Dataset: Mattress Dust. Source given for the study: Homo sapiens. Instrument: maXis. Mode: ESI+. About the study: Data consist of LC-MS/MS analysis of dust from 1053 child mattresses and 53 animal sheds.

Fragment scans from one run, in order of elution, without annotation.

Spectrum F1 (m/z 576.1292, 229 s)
236.0221:100
254.0331:73
397.0700:71
218.0121:60
415.0820:57
192.0329:53
327.1013:48
174.0215:43
210.0442:28
398.0747:18
345.1130:18
105.0339:18
272.0455:15
237.0262:15
309.0911:14
416.0876:14
371.0900:11
180.0665:10
255.0374:10
353.0824:9
219.0140:8
228.0539:8

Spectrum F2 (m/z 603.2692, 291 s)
415.1632:100
245.0690:53
227.0584:37
263.0802:29
416.1656:15
414.1791:6
246.0716:6
412.1622:4
264.0802:4
417.1673:4
228.0619:4
418.1783:3
433.1741:3
413.1762:3
413.2674:3
209.0482:2
414.2694:2

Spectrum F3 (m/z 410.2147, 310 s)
410.2148:100
353.1921:12
335.1834:12
348.2161:4

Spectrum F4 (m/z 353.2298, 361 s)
353.2293:100
351.2136:19
263.1983:4
133.0994:4
161.1312:3

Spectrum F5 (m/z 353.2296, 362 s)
353.2283:100
351.2125:79

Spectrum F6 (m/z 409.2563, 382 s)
409.2560:100
392.2395:65
335.2192:17
393.2439:16
353.2303:11
364.2164:6

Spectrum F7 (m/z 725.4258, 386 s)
382.1898:100
400.2007:44
366.2234:36
383.1920:19
410.2526:14
725.4222:11
409.2531:10
367.2314:9
401.2048:6
384.1885:5
411.2594:5

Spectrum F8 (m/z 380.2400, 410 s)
380.2398:100
323.2194:11
305.2075:9
306.2095:3

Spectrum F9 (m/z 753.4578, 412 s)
396.2055:100
380.2405:49
414.2159:48
397.2068:20
415.2183:15
753.4592:10
381.2431:9
424.2278:6
423.2381:6
370.2266:5

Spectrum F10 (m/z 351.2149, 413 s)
351.2145:100
107.0833:6
195.0358:5
229.0728:5
335.2177:5

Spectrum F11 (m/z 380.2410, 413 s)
380.2398:100
323.2191:11
305.2079:5
324.2175:2

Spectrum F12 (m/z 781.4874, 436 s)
410.2217:100
428.2321:42
411.2242:22
781.4863:9
429.2343:9
394.2558:7
412.2254:4
384.2404:3
395.2586:1
366.2320:1
430.2347:1
414.2108:1

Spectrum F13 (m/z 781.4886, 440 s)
410.2213:100
428.2314:51
411.2239:25
394.2570:18
429.2343:14
781.4882:13
437.1955:8
395.2546:5
384.2382:4
412.2219:4

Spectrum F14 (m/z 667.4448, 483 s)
371.2100:100
353.1982:54
667.4446:41
389.2211:31
372.2119:24
337.2332:14
354.2048:8
390.2193:6
373.2138:5
338.2391:5

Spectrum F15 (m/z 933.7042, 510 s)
337.2039:100
355.2135:62
635.4541:42
319.1941:34
617.4456:31
339.1899:30
338.2098:22
599.4299:18
356.2175:16
636.4559:16
373.2252:13
618.4495:13
600.4346:8
637.4565:7
369.1944:7
320.1986:5
340.1961:5
632.4297:4
631.4207:4
370.1948:4
374.2295:3
357.2225:3

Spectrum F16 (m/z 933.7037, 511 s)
337.2043:100
635.4548:66
355.2147:64
339.1899:45
319.1943:43
617.4433:36
373.2271:24
636.4590:24
338.2085:20
599.4340:14
618.4446:13
356.2182:13
320.1968:8
369.1918:8
637.4606:8
600.4341:7
351.1840:6
340.1930:6
631.4244:6
619.4578:6
632.4233:6
374.2311:5

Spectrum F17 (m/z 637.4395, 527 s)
341.2054:100
342.2083:21
319.2234:14
343.2125:6
354.2037:5

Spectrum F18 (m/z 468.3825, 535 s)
468.3830:100
221.1361:5
222.1462:3
163.1444:3

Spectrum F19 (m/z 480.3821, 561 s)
480.3831:100
233.1362:4

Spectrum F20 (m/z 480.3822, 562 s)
480.3824:100
180.1012:4
135.1169:3
233.1404:3
234.1483:3

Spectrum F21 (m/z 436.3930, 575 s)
436.3933:100
109.1014:5
189.1483:4
135.1183:3
190.1586:3

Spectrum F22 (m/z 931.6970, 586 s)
457.3280:100
458.3308:33
497.3590:33
498.3604:11
459.3338:6
515.3708:3
499.3655:2

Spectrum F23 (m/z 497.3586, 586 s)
457.3279:100
458.3311:27
497.3555:27
459.3352:10
135.1169:7

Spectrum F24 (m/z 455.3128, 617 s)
455.3128:100

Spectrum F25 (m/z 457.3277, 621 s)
457.3289:100
455.3133:53
439.3181:5

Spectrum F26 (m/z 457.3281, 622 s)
457.3285:100
455.3112:33
439.3210:4
440.3195:2

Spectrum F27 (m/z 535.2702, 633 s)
535.2692:100
509.2863:11
507.2733:7
449.2301:6
476.2563:6
506.2263:6
508.2526:5

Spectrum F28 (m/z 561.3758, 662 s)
561.3752:100
249.1080:22
305.1351:10
250.1094:5

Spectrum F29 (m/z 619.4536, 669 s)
619.4536:100
335.2182:10
617.4449:9
391.2441:6
336.2215:3
319.2220:3
317.2077:3
491.3342:3
285.2415:3
392.2472:2
337.2296:2
393.2443:2
